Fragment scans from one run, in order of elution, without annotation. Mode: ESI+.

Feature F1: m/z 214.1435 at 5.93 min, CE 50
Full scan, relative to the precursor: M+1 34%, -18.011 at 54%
57.4643 (237), 178.4650 (270), 214.1434 (999)

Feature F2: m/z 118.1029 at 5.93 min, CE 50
58.0650 (472), 59.0729 (999)

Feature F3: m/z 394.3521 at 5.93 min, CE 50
54.8593 (999), 59.8408 (739), 61.0397 (784), 106.6180 (685), 125.4900 (704), 147.9056 (739), 194.6115 (700), 208.2183 (921)

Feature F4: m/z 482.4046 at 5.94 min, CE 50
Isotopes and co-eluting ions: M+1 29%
54.7877 (782), 62.1246 (670), 84.8077 (779), 89.0602 (999), 113.9458 (736), 114.0090 (760), 124.5755 (657), 142.6598 (725), 144.2421 (653), 156.3176 (763), 220.2856 (865)

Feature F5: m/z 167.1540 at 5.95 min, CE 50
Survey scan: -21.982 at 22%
41.7123 (171), 43.3239 (161), 45.0900 (186), 84.9598 (215), 88.1620 (173), 90.2107 (161), 95.2601 (179), 95.3927 (174), 106.4083 (152), 167.1540 (999)

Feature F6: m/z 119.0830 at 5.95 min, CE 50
58.0651 (346), 59.0686 (484), 59.0730 (723), 60.0705 (129), 60.0763 (999)

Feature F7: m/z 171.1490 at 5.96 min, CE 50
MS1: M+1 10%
42.9766 (375), 46.0652 (999), 72.0445 (941), 89.0712 (768), 123.9782 (343), 171.1510 (587)

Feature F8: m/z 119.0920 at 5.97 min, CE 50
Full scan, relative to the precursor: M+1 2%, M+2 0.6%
58.0651 (42), 59.0686 (58), 59.0730 (92), 60.0762 (128), 119.0899 (999)

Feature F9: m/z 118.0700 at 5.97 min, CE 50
58.0651 (450), 59.0729 (999)

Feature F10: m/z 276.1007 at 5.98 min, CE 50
61.7286 (685), 70.3428 (649), 79.0028 (629), 105.8466 (585), 173.2606 (767), 200.0841 (999)

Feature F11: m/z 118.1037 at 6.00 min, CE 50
58.0651 (428), 59.0729 (999)

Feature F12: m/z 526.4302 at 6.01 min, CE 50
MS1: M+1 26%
71.9698 (605), 89.0595 (999), 283.2402 (659), 288.6937 (574), 478.9464 (802)

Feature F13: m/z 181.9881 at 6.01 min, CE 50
42.3207 (870), 66.3069 (926), 96.9720 (999), 106.9568 (893), 120.5708 (889), 125.4282 (967), 159.7164 (959)

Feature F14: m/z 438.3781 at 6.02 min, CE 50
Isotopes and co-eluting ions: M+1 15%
149.3956 (962), 155.8183 (962), 254.1418 (999)

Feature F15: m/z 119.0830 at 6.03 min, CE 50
58.0651 (352), 59.0685 (450), 59.0729 (700), 60.0705 (138), 60.0762 (999)

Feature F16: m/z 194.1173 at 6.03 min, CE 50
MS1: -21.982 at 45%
58.0652 (309), 107.0491 (102), 135.0441 (999), 194.1168 (398)

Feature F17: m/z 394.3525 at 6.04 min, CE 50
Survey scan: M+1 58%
95.2766 (999), 97.5405 (931), 103.2775 (877), 243.8355 (781)

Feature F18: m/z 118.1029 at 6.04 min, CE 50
58.0650 (452), 59.0729 (999)

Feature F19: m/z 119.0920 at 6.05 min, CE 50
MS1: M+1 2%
58.0651 (41), 59.0685 (50), 59.0729 (84), 60.0762 (115), 119.0898 (999)

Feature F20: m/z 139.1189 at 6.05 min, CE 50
42.7402 (82), 77.1259 (115), 92.1102 (999), 97.3779 (97), 111.0919 (130)

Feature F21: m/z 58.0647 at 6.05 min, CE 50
42.0338 (53), 43.0178 (999), 44.7812 (22), 52.0407 (22)

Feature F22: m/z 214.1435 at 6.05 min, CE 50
55.7020 (422), 56.1093 (397), 90.7987 (367), 144.8433 (486), 214.1442 (999)

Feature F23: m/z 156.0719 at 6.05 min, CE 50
60.0566 (999), 63.0173 (698), 74.0963 (929), 80.1009 (179), 82.0293 (195), 109.0633 (534), 112.0525 (551), 130.0634 (470), 138.0490 (345), 156.0702 (202)

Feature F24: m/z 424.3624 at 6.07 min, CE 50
51.6095 (884), 62.9567 (855), 65.0762 (837), 70.2538 (919), 79.3061 (862), 88.5845 (999), 95.3105 (829), 125.4820 (913), 134.8390 (852)

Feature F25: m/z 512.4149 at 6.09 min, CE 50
101.0903 (845), 126.0908 (784), 175.9351 (822), 368.2346 (999)

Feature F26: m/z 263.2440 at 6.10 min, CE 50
50.5289 (378), 118.0864 (999), 161.3668 (360)

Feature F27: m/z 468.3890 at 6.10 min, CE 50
64.3388 (865), 70.1727 (739), 89.0595 (999), 161.8319 (741), 300.5203 (738)

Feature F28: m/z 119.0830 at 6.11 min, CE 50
58.0651 (364), 59.0685 (461), 59.0729 (719), 60.0762 (999)

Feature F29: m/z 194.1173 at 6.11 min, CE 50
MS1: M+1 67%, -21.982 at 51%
58.0652 (343), 107.0493 (374), 135.0439 (999), 194.1179 (493)

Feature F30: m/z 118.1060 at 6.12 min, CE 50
58.0651 (420), 59.0729 (999), 118.1081 (39)

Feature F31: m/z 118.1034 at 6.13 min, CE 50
58.0651 (444), 59.0729 (999)

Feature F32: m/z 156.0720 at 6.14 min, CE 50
60.0565 (999), 63.0173 (599), 74.0966 (77), 77.0275 (43), 78.0672 (66), 91.0397 (74), 107.0655 (151), 109.0633 (452), 112.0524 (39), 130.0630 (50), 138.0485 (295), 156.0721 (94)

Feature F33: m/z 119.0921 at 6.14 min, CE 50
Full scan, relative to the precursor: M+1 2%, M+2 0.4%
58.0651 (44), 59.0685 (59), 59.0730 (100), 60.0762 (134), 119.0898 (999)

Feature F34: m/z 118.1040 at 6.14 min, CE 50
58.0651 (476), 59.0729 (999)

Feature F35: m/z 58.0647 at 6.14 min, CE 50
42.0338 (59), 43.0178 (999), 44.6619 (24), 51.7190 (22)

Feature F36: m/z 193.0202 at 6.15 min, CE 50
104.9682 (145), 119.9915 (318), 151.0974 (124), 193.0201 (999)

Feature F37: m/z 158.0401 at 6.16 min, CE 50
40.9613 (999), 111.0588 (631), 158.0403 (651)

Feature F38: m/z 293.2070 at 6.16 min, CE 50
56.2558 (769), 66.6648 (763), 94.8867 (730), 245.0328 (784), 258.9022 (999)

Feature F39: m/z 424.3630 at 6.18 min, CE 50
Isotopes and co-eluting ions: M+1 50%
53.5697 (809), 55.1394 (810), 71.2676 (882), 75.5167 (938), 89.0596 (999), 105.5554 (839), 163.9444 (865), 336.4134 (898)

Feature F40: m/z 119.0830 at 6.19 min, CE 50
58.0651 (350), 59.0685 (478), 59.0730 (730), 60.0704 (141), 60.0762 (999)

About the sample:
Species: Homo sapiens (uninfected)
Mass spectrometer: Thermo Orbitrap Exploris 240
Run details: time: 12 h; material: red blood cells; dose: 41 µM; health: uninfected; chromatography: HILIC; Atlantis Premier BEH Z-HILIC (100 x 2.1mm, 1.7um)
Data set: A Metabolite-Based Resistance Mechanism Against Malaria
